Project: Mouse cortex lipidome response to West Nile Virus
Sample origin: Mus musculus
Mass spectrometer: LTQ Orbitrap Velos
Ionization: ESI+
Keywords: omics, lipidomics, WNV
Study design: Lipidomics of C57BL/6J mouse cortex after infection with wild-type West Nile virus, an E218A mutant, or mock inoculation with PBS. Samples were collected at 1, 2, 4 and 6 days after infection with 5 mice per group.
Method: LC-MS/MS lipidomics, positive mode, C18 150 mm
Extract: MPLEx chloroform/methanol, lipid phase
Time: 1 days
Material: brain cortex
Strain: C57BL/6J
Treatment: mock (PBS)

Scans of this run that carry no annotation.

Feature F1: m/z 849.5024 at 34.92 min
293.191=14;311.244=23;367.052=6;385.256=100;465.279=17;621.362=9;624.870=7;664.632=21;667.555=7;695.587=15;708.628=9;757.428=7;775.570=13;793.619=10;806.714=7;817.849=6;831.657=66;849.494=64

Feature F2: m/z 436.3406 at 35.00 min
98.984=100;108.056=5;149.023=39;154.122=19;171.149=13;210.951=8;212.948=11;331.224=6;351.081=5;371.756=6

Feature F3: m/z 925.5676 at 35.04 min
385.262=8;524.267=4;541.269=19;587.327=7;613.299=6;665.742=6;701.362=4;802.628=5;840.077=14;840.787=5;859.451=5;867.507=6;868.738=7;881.566=4;893.437=5;906.951=8;907.681=100;908.615=7

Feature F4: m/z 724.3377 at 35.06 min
177.023=7;201.080=8;342.302=8;364.258=8;384.164=13;466.448=7;504.357=12;518.128=9;528.825=16;582.546=11;583.674=9;603.663=9;625.642=100;642.536=12;680.605=16;681.516=10;691.745=12;706.454=25

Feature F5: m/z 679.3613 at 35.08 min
186.116=20;321.284=12;367.253=40;377.142=7;410.391=16;531.198=18;538.506=7;549.880=41;555.835=16;579.503=17;614.804=27;619.250=9;621.896=29;623.457=40;636.144=23;649.218=39;660.507=42;661.573=100

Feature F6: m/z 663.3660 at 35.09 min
221.274=6;225.064=9;252.081=6;262.325=6;269.131=9;274.339=6;282.908=6;372.419=6;394.717=6;398.113=6;398.971=6;399.148=7;439.203=45;495.264=100;551.325=20;580.897=6;605.315=49;659.420=6

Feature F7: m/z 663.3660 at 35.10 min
195.103=4;230.126=4;265.176=4;270.266=11;311.051=4;341.320=6;369.328=6;371.179=4;385.279=6;414.204=5;419.322=6;437.285=4;564.677=4;603.443=20;605.279=20;607.381=100;608.302=9;645.692=16

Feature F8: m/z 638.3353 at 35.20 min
288.965=3;377.090=5;393.086=14;394.090=10;470.122=4;525.176=9;526.183=41;581.237=9;582.245=100;598.528=3;621.311=41

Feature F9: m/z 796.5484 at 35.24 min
183.972=100;613.529=5;655.525=5;737.465=18;778.527=12

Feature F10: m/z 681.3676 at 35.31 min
269.125=4;282.941=5;315.176=5;341.154=4;441.349=8;552.232=5;563.224=7;583.537=15;596.317=5;615.966=5;618.694=5;619.458=5;621.345=100;622.372=45;623.453=18;662.747=6;663.499=14;664.495=12

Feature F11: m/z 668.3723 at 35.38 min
335.177=3;336.180=5;337.183=3;510.188=12;511.191=19;566.251=5;567.254=14;622.314=12;623.316=100

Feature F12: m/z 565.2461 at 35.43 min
271.135=11;279.048=3;335.135=13;453.142=5;509.178=100

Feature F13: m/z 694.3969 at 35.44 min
225.261=35;318.662=28;342.025=34;427.081=14;562.551=37;565.431=61;596.414=45;603.467=31;621.817=58;637.658=79;638.400=100;677.234=28

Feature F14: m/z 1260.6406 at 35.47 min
548.589=14;646.126=4;837.402=5;950.598=100;951.531=14;992.794=13;1054.621=12;1204.721=7

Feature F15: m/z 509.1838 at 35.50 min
223.028=12;279.080=8;397.082=5;453.114=100;453.741=4

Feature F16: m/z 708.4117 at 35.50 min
259.145=53;262.200=45;317.328=31;343.296=62;473.395=57;540.767=45;567.528=68;568.475=93;623.212=50;648.582=25;664.723=100;690.538=24;691.517=20

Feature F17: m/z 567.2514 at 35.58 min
215.128=3;243.140=3;271.274=7;272.224=9;273.231=4;280.187=5;335.180=5;336.255=7;337.257=5;379.120=3;454.151=4;455.201=7;510.198=33;511.205=100

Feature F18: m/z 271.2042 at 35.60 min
144.898=4;159.082=34;213.117=6;215.152=100;243.217=4

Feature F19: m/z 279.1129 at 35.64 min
176.152=4;197.153=19;199.128=5;205.028=19;215.230=6;223.043=100;244.165=3;261.051=10

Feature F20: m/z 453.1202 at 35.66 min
223.001=25;241.064=3;279.052=7;397.040=100

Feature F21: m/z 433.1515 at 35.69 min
159.058=3;215.115=12;223.152=7;227.051=4;245.038=9;279.171=34;320.998=44;377.119=100

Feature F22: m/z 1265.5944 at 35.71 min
643.284=52;644.373=100;645.351=40;646.560=4;1208.304=4

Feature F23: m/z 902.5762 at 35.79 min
183.982=7;618.366=10;637.294=25;642.717=12;696.633=22;815.546=100;816.664=12;829.643=21;839.460=16;857.640=6;875.745=24;884.806=14;894.224=9

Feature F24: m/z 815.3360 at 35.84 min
194.994=21;395.263=25;436.333=24;465.291=100;475.086=28;505.203=22;594.610=32;635.454=16;675.435=8;713.296=41;717.623=44;797.555=19;811.054=30

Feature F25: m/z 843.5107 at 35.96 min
129.054=3;184.073=100;185.077=13;311.236=4;361.273=5;385.274=4;671.501=4;843.513=13

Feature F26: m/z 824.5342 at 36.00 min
183.972=22;341.377=20;481.242=11;546.434=29;547.483=11;560.298=17;568.396=28;641.547=9;672.551=58;679.553=12;683.568=100;704.595=12;740.063=11;765.792=30;781.871=40;788.539=21;794.170=11;806.529=85

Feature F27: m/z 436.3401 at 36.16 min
129.937=7;212.891=13;229.083=7;251.304=7;281.184=5;304.316=6;318.117=18;320.839=4;322.871=24;324.975=12;347.205=5;376.240=4;380.214=55;390.678=11;394.721=11;418.299=14;419.399=35;436.345=100

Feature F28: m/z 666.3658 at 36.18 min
215.143=4;223.052=4;271.205=7;279.114=9;335.177=10;433.153=6;453.122=9;509.185=41;565.247=13;621.310=100

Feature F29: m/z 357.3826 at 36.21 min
105.000=16;121.120=31;135.078=12;145.053=14;161.038=46;225.167=27;227.241=27;231.084=49;244.287=22;245.150=100;247.203=36;257.081=15;267.157=25;269.291=41;271.993=11;312.185=41;327.129=13;339.239=37

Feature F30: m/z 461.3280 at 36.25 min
206.005=4;208.003=8;322.291=34;360.219=9;378.228=26;443.307=68;444.283=100;445.296=6
